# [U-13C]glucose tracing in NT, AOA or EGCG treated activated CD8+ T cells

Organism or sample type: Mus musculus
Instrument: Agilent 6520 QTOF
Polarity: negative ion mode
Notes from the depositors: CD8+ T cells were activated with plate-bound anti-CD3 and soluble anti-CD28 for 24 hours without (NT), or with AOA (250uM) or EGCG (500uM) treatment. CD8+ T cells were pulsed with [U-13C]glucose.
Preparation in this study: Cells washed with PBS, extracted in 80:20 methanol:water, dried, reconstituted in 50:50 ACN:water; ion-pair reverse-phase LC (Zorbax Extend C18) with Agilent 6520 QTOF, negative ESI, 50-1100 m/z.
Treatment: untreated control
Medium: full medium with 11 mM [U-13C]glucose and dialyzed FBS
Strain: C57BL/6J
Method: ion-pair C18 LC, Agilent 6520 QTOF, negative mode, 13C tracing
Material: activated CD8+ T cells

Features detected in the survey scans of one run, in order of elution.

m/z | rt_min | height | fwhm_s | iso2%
489.017 | 3.52 | 1.5e3 | 2 | -
243.001 | 3.52 | 1.3e3 | 7 | -
175.014 | 3.52 | 1.3e3 | 3 | -
199.014 | 3.52 | 1.1e3 | 5 | -
319.007 | 3.52 | 2.4e3 | 21 | -
159.044 | 3.52 | 2.1e3 | 2 | -
265.001 | 3.52 | 2.0e3 | 8 | -
433.011 | 3.52 | 1.8e3 | 2 | -
537.020 | 3.52 | 1.6e3 | 29 | -
134.962 | 3.52 | 1.4e3 | 8 | -
164.011 | 3.52 | 1.1e3 | 3 | -
331.007 | 3.52 | 2.5e3 | 16 | -
170.995 | 3.52 | 2.2e3 | 13 | -
223.005 | 3.52 | 2.2e3 | 7 | -
469.016 | 3.52 | 1.9e3 | 20 | -
116.004 | 3.52 | 1.4e3 | 16 | -
172.042 | 3.53 | 3.0e3 | 30 | -
269.002 | 3.53 | 2.5e3 | 11 | -
313.012 | 3.53 | 1.8e3 | 15 | -
189.035 | 3.53 | 1.7e3 | 9 | -
501.018 | 3.53 | 1.7e3 | 25 | -
261.020 | 3.53 | 1.6e3 | 2 | -
301.003 | 3.53 | 2.5e3 | 1 | -
417.009 | 3.53 | 2.3e3 | 30 | -
449.011 | 3.53 | 2.1e3 | 36 | -
461.018 | 3.53 | 1.5e3 | 4 | -
497.018 | 3.53 | 1.5e3 | 11 | -
151.000 | 3.53 | 1.3e3 | 8 | -
233.024 | 3.53 | 1.2e3 | 3 | -
423.011 | 3.54 | 2.3e3 | 15 | -
281.013 | 3.54 | 2.3e3 | 3 | -
203.026 | 3.54 | 1.7e3 | 2 | -
475.014 | 3.54 | 1.7e3 | 26 | -
471.017 | 3.54 | 1.5e3 | 4 | -
521.012 | 3.54 | 1.3e3 | 2 | -
293.005 | 3.54 | 1.3e3 | 3 | -
435.008 | 3.54 | 1.8e3 | 6 | -
360.172 | 3.54 | 1.7e3 | 11 | -
271.009 | 3.54 | 1.4e3 | 1 | -
557.017 | 3.54 | 1.3e3 | 5 | -
565.023 | 3.54 | 1.2e3 | 12 | -
235.004 | 3.54 | 2.5e3 | 5 | -
431.012 | 3.54 | 2.3e3 | 26 | -
413.017 | 3.54 | 2.3e3 | 18 | -
379.004 | 3.54 | 2.0e3 | 1 | -
465.013 | 3.54 | 1.9e3 | 2 | -
453.012 | 3.54 | 1.8e3 | 10 | -
499.015 | 3.54 | 1.7e3 | 29 | -
519.016 | 3.54 | 1.5e3 | 19 | -
489.012 | 3.54 | 1.4e3 | 2 | -
483.022 | 3.54 | 1.4e3 | 2 | -
299.012 | 3.55 | 3.0e3 | 21 | -
371.009 | 3.55 | 2.2e3 | 22 | -
180.999 | 3.55 | 1.9e3 | 10 | -
257.003 | 3.55 | 1.9e3 | 13 | -
263.009 | 3.55 | 1.8e3 | 3 | -
539.017 | 3.55 | 1.4e3 | 15 | -
503.013 | 3.55 | 1.2e3 | 4 | -
289.010 | 3.55 | 2.0e3 | 11 | -
563.019 | 3.55 | 1.4e3 | 16 | -
499.010 | 3.55 | 1.4e3 | 2 | -
533.017 | 3.55 | 1.4e3 | 6 | -
523.024 | 3.55 | 1.3e3 | 2 | -
142.995 | 3.55 | 1.2e3 | 7 | -
281.098 | 3.56 | 3.5e3 | 9 | -
383.013 | 3.56 | 2.1e3 | 10 | -
389.010 | 3.56 | 2.0e3 | 10 | -
345.012 | 3.56 | 1.9e3 | 17 | -
220.997 | 3.56 | 1.9e3 | 9 | -
393.011 | 3.56 | 1.9e3 | 5 | -
329.003 | 3.56 | 1.8e3 | 2 | -
258.082 | 3.56 | 1.2e3 | 3 | -
105.016 | 3.56 | 1.2e3 | 7 | -
159.022 | 3.56 | 1.5e3 | 2 | -
503.018 | 3.56 | 1.4e3 | 14 | -
247.056 | 3.56 | 1.4e3 | 6 | -
164.015 | 3.56 | 1.2e3 | 2 | -
89.005 | 3.56 | 3.8e3 | 24 | -
321.009 | 3.56 | 2.0e3 | 22 | -
513.019 | 3.56 | 1.7e3 | 31 | 88
135.011 | 3.56 | 1.4e3 | 1 | -
381.011 | 3.57 | 3.0e3 | 23 | -
445.018 | 3.57 | 1.8e3 | 8 | -
168.996 | 3.57 | 1.7e3 | 6 | -
429.012 | 3.57 | 1.6e3 | 2 | -
465.021 | 3.57 | 1.6e3 | 2 | -
332.096 | 3.57 | 2.7e3 | 10 | -
405.010 | 3.57 | 2.5e3 | 51 | -
180.994 | 3.57 | 1.9e3 | 2 | -
303.008 | 3.57 | 1.8e3 | 9 | -
477.020 | 3.57 | 1.8e3 | 21 | -
479.016 | 3.57 | 1.6e3 | 17 | -
242.997 | 3.57 | 1.6e3 | 5 | -
517.013 | 3.57 | 1.4e3 | 5 | -
201.002 | 3.57 | 1.2e3 | 1 | -
236.999 | 3.58 | 2.4e3 | 2 | -
379.009 | 3.58 | 2.0e3 | 2 | -
133.009 | 3.58 | 1.8e3 | 8 | -
435.015 | 3.58 | 1.8e3 | 3 | -
261.024 | 3.58 | 1.6e3 | 1 | -
173.018 | 3.58 | 1.4e3 | 2 | -
523.018 | 3.58 | 1.2e3 | 6 | -
281.009 | 3.58 | 2.0e3 | 9 | -
131.035 | 3.58 | 1.5e3 | 2 | -
507.018 | 3.58 | 1.5e3 | 29 | -
188.990 | 3.58 | 2.2e3 | 8 | -
333.009 | 3.58 | 1.9e3 | 4 | -
239.001 | 3.58 | 1.5e3 | 2 | -
287.007 | 3.59 | 2.0e3 | 6 | -
385.007 | 3.59 | 1.9e3 | 16 | -
229.003 | 3.59 | 1.8e3 | 4 | -
473.015 | 3.59 | 1.7e3 | 23 | -
271.006 | 3.59 | 1.5e3 | 3 | -
541.021 | 3.59 | 1.2e3 | 7 | -
335.006 | 3.59 | 2.3e3 | 4 | -
301.008 | 3.59 | 2.3e3 | 9 | -
383.010 | 3.59 | 2.1e3 | 2 | -
311.016 | 3.59 | 1.9e3 | 3 | -
371.013 | 3.59 | 1.6e3 | 2 | -
497.016 | 3.59 | 1.6e3 | 1 | -
251.005 | 3.60 | 1.9e3 | 8 | -
561.021 | 3.60 | 1.2e3 | 19 | -
267.009 | 3.60 | 3.8e3 | 29 | -
351.007 | 3.60 | 2.2e3 | 4 | -
555.021 | 3.60 | 1.2e3 | 22 | -
103.008 | 3.60 | 1.8e3 | 1 | -
461.014 | 3.60 | 1.5e3 | 6 | -
551.021 | 3.60 | 1.4e3 | 7 | -
533.020 | 3.60 | 1.4e3 | 19 | -
559.024 | 3.60 | 1.3e3 | 13 | -
283.009 | 3.61 | 2.0e3 | 15 | -
379.005 | 3.61 | 2.0e3 | 15 | -
481.008 | 3.61 | 1.8e3 | 2 | -
453.017 | 3.61 | 1.6e3 | 10 | -
399.011 | 3.61 | 2.5e3 | 30 | -
305.012 | 3.61 | 2.1e3 | 9 | -
170.991 | 3.61 | 2.0e3 | 2 | -
511.018 | 3.61 | 1.2e3 | 7 | -
237.000 | 3.62 | 1.8e3 | 3 | -
435.010 | 3.62 | 1.6e3 | 3 | -
465.018 | 3.62 | 1.6e3 | 20 | -
221.000 | 3.62 | 1.6e3 | 2 | -
485.015 | 3.62 | 1.5e3 | 21 | -
180.994 | 3.62 | 1.8e3 | 3 | -
263.008 | 3.62 | 1.7e3 | 2 | -
525.019 | 3.62 | 1.7e3 | 38 | -
339.008 | 3.63 | 2.2e3 | 15 | -
219.005 | 3.63 | 1.9e3 | 4 | -
331.013 | 3.63 | 2.3e3 | 14 | -
495.020 | 3.63 | 1.9e3 | 27 | -
545.023 | 3.63 | 1.4e3 | 13 | -
165.011 | 3.63 | 1.4e3 | 6 | -
493.020 | 3.63 | 1.3e3 | 6 | -
193.009 | 3.63 | 1.2e3 | 3 | -
173.026 | 3.63 | 1.2e3 | 1 | -
217.017 | 3.63 | 2.5e3 | 21 | -
381.015 | 3.63 | 2.2e3 | 2 | -
443.015 | 3.63 | 1.6e3 | 6 | -
433.018 | 3.63 | 1.6e3 | 4 | -
215.004 | 3.63 | 1.2e3 | 4 | -
333.011 | 3.64 | 2.0e3 | 7 | -
411.011 | 3.64 | 2.0e3 | 15 | -
481.014 | 3.64 | 1.9e3 | 19 | -
389.010 | 3.64 | 1.7e3 | 21 | -
551.018 | 3.64 | 1.2e3 | 2 | -
375.007 | 3.64 | 2.0e3 | 23 | -
308.115 | 3.64 | 1.8e3 | 16 | -
471.019 | 3.64 | 1.4e3 | 3 | -
427.016 | 3.65 | 1.5e3 | 2 | -
577.026 | 3.65 | 1.3e3 | 21 | -
185.006 | 3.65 | 3.4e3 | 21 | -
287.004 | 3.65 | 1.9e3 | 8 | -
393.007 | 3.65 | 1.9e3 | 4 | -
527.027 | 3.65 | 1.3e3 | 2 | -
569.020 | 3.65 | 1.2e3 | 9 | -
587.024 | 3.65 | 1.2e3 | 20 | -
279.059 | 3.65 | 2.8e3 | 2 | -
351.011 | 3.65 | 2.0e3 | 4 | -
261.035 | 3.65 | 1.7e3 | 1 | -
459.015 | 3.65 | 1.5e3 | 2 | -
265.002 | 3.65 | 1.4e3 | 3 | -
191.014 | 3.65 | 1.2e3 | 2 | -
329.004 | 3.66 | 1.6e3 | 5 | -
283.003 | 3.66 | 1.5e3 | 3 | -
258.078 | 3.66 | 2.2e3 | 6 | -
189.037 | 3.66 | 1.6e3 | 6 | -
347.011 | 3.66 | 1.6e3 | 5 | -
135.010 | 3.66 | 1.3e3 | 5 | -
279.055 | 3.67 | 2.8e3 | 2 | -
202.999 | 3.67 | 2.3e3 | 3 | -
475.016 | 3.67 | 1.5e3 | 4 | -
271.008 | 3.67 | 1.4e3 | 4 | -
581.011 | 3.67 | 1.4e3 | 5 | -
547.023 | 3.67 | 1.3e3 | 26 | -
517.020 | 3.67 | 1.3e3 | 11 | -
261.029 | 3.67 | 1.3e3 | 2 | -
497.014 | 3.67 | 1.3e3 | 2 | -
409.014 | 3.67 | 1.7e3 | 3 | -
340.203 | 3.67 | 1.4e3 | 5 | -
509.017 | 3.67 | 1.4e3 | 5 | -
114.994 | 3.68 | 3.5e3 | 16 | -
210.995 | 3.68 | 1.7e3 | 2 | -
435.014 | 3.68 | 1.5e3 | 5 | -
229.001 | 3.68 | 1.5e3 | 3 | -
213.003 | 3.68 | 1.5e3 | 5 | -
69.999 | 3.68 | 2.4e3 | 10 | -
469.017 | 3.68 | 1.6e3 | 11 | -
527.024 | 3.68 | 1.2e3 | 3 | -
220.996 | 3.69 | 1.7e3 | 4 | -
631.004 | 3.69 | 1.2e3 | 8 | -
335.007 | 3.69 | 2.0e3 | 3 | -
545.028 | 3.69 | 1.3e3 | 3 | -
497.023 | 3.69 | 1.4e3 | 8 | -
551.023 | 3.69 | 1.4e3 | 15 | -
427.019 | 3.70 | 1.4e3 | 1 | -
205.016 | 3.70 | 1.2e3 | 2 | -
561.022 | 3.70 | 1.2e3 | 16 | -
295.021 | 3.70 | 2.2e3 | 2 | -
367.007 | 3.71 | 2.8e3 | 30 | -
213.964 | 3.71 | 1.7e3 | 4 | -
425.014 | 3.71 | 1.6e3 | 18 | -
351.008 | 3.71 | 2.0e3 | 3 | -
409.009 | 3.71 | 1.7e3 | 2 | -
393.007 | 3.71 | 1.7e3 | 3 | -
389.006 | 3.71 | 1.6e3 | 2 | -
303.011 | 3.71 | 1.6e3 | 2 | -
407.011 | 3.71 | 1.5e3 | 14 | -
459.016 | 3.71 | 1.6e3 | 2 | -
236.997 | 3.71 | 1.5e3 | 2 | -
581.012 | 3.71 | 1.2e3 | 2 | -
454.113 | 3.72 | 4.0e3 | 3 | -
269.003 | 3.72 | 1.9e3 | 1 | -
581.004 | 3.72 | 1.3e3 | 3 | -
271.005 | 3.72 | 1.2e3 | 1 | -
317.008 | 3.72 | 3.3e3 | 33 | -
365.008 | 3.72 | 1.8e3 | 1 | -
479.017 | 3.72 | 1.5e3 | 11 | -
279.059 | 3.73 | 3.8e3 | 3 | -
188.986 | 3.73 | 3.0e3 | 6 | -
218.999 | 3.73 | 1.6e3 | 4 | -
258.081 | 3.73 | 3.7e3 | 5 | -
269.000 | 3.73 | 2.0e3 | 12 | -
220.996 | 3.73 | 1.9e3 | 10 | -
363.016 | 3.73 | 1.9e3 | 8 | -
357.007 | 3.73 | 1.9e3 | 14 | -
360.177 | 3.73 | 1.6e3 | 10 | -
443.014 | 3.73 | 1.5e3 | 7 | -
539.021 | 3.73 | 1.3e3 | 17 | -
483.024 | 3.73 | 1.2e3 | 2 | -
293.006 | 3.73 | 1.2e3 | 2 | -
311.013 | 3.73 | 2.3e3 | 14 | -
333.009 | 3.73 | 1.9e3 | 5 | -
223.006 | 3.73 | 1.6e3 | 4 | -
519.021 | 3.73 | 1.5e3 | 6 | -
477.021 | 3.73 | 1.5e3 | 13 | -
210.994 | 3.73 | 1.5e3 | 3 | -
275.000 | 3.73 | 1.5e3 | 11 | -
549.019 | 3.73 | 1.3e3 | 26 | -
541.026 | 3.74 | 1.3e3 | 6 | -
139.004 | 3.74 | 1.3e3 | 9 | -
279.055 | 3.74 | 3.4e3 | 2 | -
299.014 | 3.74 | 2.7e3 | 12 | -
335.003 | 3.74 | 2.4e3 | 8 | -
441.017 | 3.74 | 1.8e3 | 7 | -
439.014 | 3.74 | 1.7e3 | 2 | -
347.006 | 3.74 | 1.6e3 | 4 | -
289.008 | 3.74 | 1.6e3 | 2 | -
491.023 | 3.74 | 1.3e3 | 8 | -
609.027 | 3.74 | 1.3e3 | 5 | -
521.015 | 3.74 | 1.2e3 | 1 | -
161.045 | 3.75 | 3.3e3 | 26 | -
219.068 | 3.75 | 3.1e3 | 5 | -
226.010 | 3.75 | 2.1e3 | 6 | -
449.146 | 3.75 | 1.7e3 | 11 | -
489.017 | 3.75 | 1.6e3 | 17 | -
315.014 | 3.75 | 1.4e3 | 4 | -
529.027 | 3.75 | 1.3e3 | 3 | -
575.020 | 3.75 | 1.2e3 | 19 | -
153.001 | 3.75 | 3.2e3 | 15 | -
202.998 | 3.75 | 3.0e3 | 11 | -
259.006 | 3.75 | 2.5e3 | 4 | -
367.010 | 3.75 | 2.2e3 | 3 | -
387.015 | 3.75 | 1.9e3 | 12 | -
261.081 | 3.75 | 1.7e3 | 1 | -
365.014 | 3.75 | 1.6e3 | 5 | -
427.019 | 3.75 | 1.6e3 | 6 | -
545.021 | 3.75 | 1.5e3 | 10 | -
421.017 | 3.75 | 1.5e3 | 2 | -
164.012 | 3.75 | 1.4e3 | 14 | -
323.009 | 3.76 | 2.5e3 | 6 | -
190.061 | 3.76 | 2.1e3 | 5 | -
423.010 | 3.76 | 2.1e3 | 4 | -
337.013 | 3.76 | 1.9e3 | 11 | -
188.056 | 3.76 | 1.6e3 | 6 | -
131.037 | 3.76 | 1.6e3 | 5 | -
261.004 | 3.76 | 1.3e3 | 2 | -
239.007 | 3.76 | 1.2e3 | 2 | -
246.066 | 3.76 | 4.5e3 | 4 | -
235.003 | 3.76 | 3.4e3 | 21 | -
241.006 | 3.76 | 2.4e3 | 7 | -
253.000 | 3.76 | 2.3e3 | 19 | -
463.018 | 3.76 | 1.9e3 | 14 | -
327.007 | 3.76 | 1.8e3 | 9 | -
281.013 | 3.76 | 1.7e3 | 4 | -
265.004 | 3.76 | 1.7e3 | 10 | -
193.015 | 3.76 | 1.6e3 | 5 | -
461.017 | 3.76 | 1.5e3 | 9 | -
531.012 | 3.76 | 1.5e3 | 5 | -
493.015 | 3.76 | 1.4e3 | 15 | -
231.010 | 3.76 | 1.4e3 | 6 | -
115.047 | 3.76 | 1.2e3 | 1 | -
393.011 | 3.76 | 1.8e3 | 4 | -
181.007 | 3.76 | 1.6e3 | 2 | -
275.056 | 3.76 | 1.3e3 | 10 | -
577.020 | 3.76 | 1.2e3 | 6 | -
559.028 | 3.76 | 1.2e3 | 7 | -
285.002 | 3.77 | 3.6e3 | 31 | -
343.006 | 3.77 | 2.3e3 | 11 | -
419.016 | 3.77 | 1.8e3 | 9 | -
545.027 | 3.77 | 1.3e3 | 2 | -
150.999 | 3.77 | 1.2e3 | 9 | -
563.027 | 3.77 | 1.2e3 | 2 | -
175.024 | 3.77 | 4.4e3 | 11 | -
165.018 | 3.77 | 4.1e3 | 8 | -
405.013 | 3.77 | 2.0e3 | 15 | -
203.041 | 3.77 | 1.9e3 | 5 | -
445.022 | 3.77 | 1.8e3 | 2 | -
321.013 | 3.77 | 1.6e3 | 3 | -
497.020 | 3.77 | 1.5e3 | 4 | -
251.075 | 3.77 | 1.4e3 | 3 | -
489.014 | 3.77 | 1.4e3 | 9 | -
595.022 | 3.77 | 1.3e3 | 19 | -
529.019 | 3.77 | 1.3e3 | 9 | -
555.021 | 3.77 | 1.2e3 | 9 | -
349.010 | 3.78 | 2.6e3 | 31 | -
205.047 | 3.78 | 2.4e3 | 6 | -
391.009 | 3.78 | 2.3e3 | 12 | -
192.067 | 3.78 | 2.2e3 | 6 | -
301.007 | 3.78 | 2.0e3 | 8 | -
273.011 | 3.78 | 1.9e3 | 3 | -
325.005 | 3.78 | 1.8e3 | 14 | -
283.009 | 3.78 | 1.8e3 | 12 | -
457.014 | 3.78 | 1.7e3 | 12 | -
409.011 | 3.78 | 1.7e3 | 10 | -
429.014 | 3.78 | 1.7e3 | 18 | -
229.004 | 3.78 | 1.6e3 | 4 | -
191.016 | 3.78 | 1.6e3 | 7 | -
255.007 | 3.78 | 1.5e3 | 6 | -
511.019 | 3.78 | 1.4e3 | 11 | -
563.020 | 3.78 | 1.4e3 | 16 | -
179.029 | 3.78 | 1.3e3 | 2 | -
250.074 | 3.78 | 1.3e3 | 3 | -
583.024 | 3.78 | 1.2e3 | 24 | -
259.003 | 3.78 | 3.0e3 | 11 | -
194.994 | 3.78 | 2.7e3 | 10 | -
437.016 | 3.78 | 2.1e3 | 14 | -
455.013 | 3.78 | 1.9e3 | 15 | -
347.010 | 3.78 | 1.9e3 | 3 | -
191.068 | 3.78 | 1.5e3 | 7 | -
293.002 | 3.78 | 1.3e3 | 2 | -
381.014 | 3.78 | 2.4e3 | 3 | -
248.068 | 3.78 | 2.4e3 | 5 | -
361.004 | 3.78 | 2.2e3 | 4 | -
273.014 | 3.78 | 2.0e3 | 9 | -
337.007 | 3.78 | 2.0e3 | 2 | -
397.010 | 3.78 | 1.9e3 | 12 | -
315.010 | 3.78 | 1.8e3 | 3 | -
433.013 | 3.78 | 1.7e3 | 14 | 95
251.005 | 3.78 | 1.6e3 | 4 | -
475.016 | 3.78 | 1.5e3 | 6 | -
329.005 | 3.78 | 1.4e3 | 5 | -
145.003 | 3.79 | 4.2e3 | 7 | -
190.064 | 3.79 | 1.8e3 | 3 | -
359.006 | 3.79 | 1.7e3 | 6 | -
471.015 | 3.79 | 1.6e3 | 17 | -
483.016 | 3.79 | 1.5e3 | 4 | 87
159.019 | 3.79 | 1.4e3 | 4 | -
150.034 | 3.79 | 2.4e3 | 10 | -
305.010 | 3.79 | 1.9e3 | 9 | -
287.007 | 3.79 | 1.6e3 | 4 | -
289.011 | 3.79 | 1.5e3 | 3 | -
239.002 | 3.79 | 1.3e3 | 3 | -
541.027 | 3.79 | 1.3e3 | 2 | -
517.013 | 3.79 | 1.3e3 | 5 | -
293.008 | 3.79 | 1.2e3 | 5 | -
59.014 | 3.80 | 2.6e3 | 8 | -
162.994 | 3.80 | 1.9e3 | 8 | -
469.019 | 3.80 | 1.8e3 | 3 | -
467.013 | 3.80 | 1.5e3 | 13 | -
281.009 | 3.80 | 1.5e3 | 1 | -
365.008 | 3.80 | 1.5e3 | 5 | -
271.011 | 3.80 | 1.4e3 | 11 | -
228.998 | 3.80 | 1.4e3 | 2 | -
219.001 | 3.80 | 1.3e3 | 2 | -
160.060 | 3.80 | 2.8e3 | 7 | -
339.005 | 3.80 | 2.0e3 | 5 | -
419.011 | 3.80 | 1.6e3 | 5 | -
403.009 | 3.80 | 1.5e3 | 4 | -
257.003 | 3.80 | 1.5e3 | 9 | -
439.014 | 3.80 | 1.4e3 | 10 | -
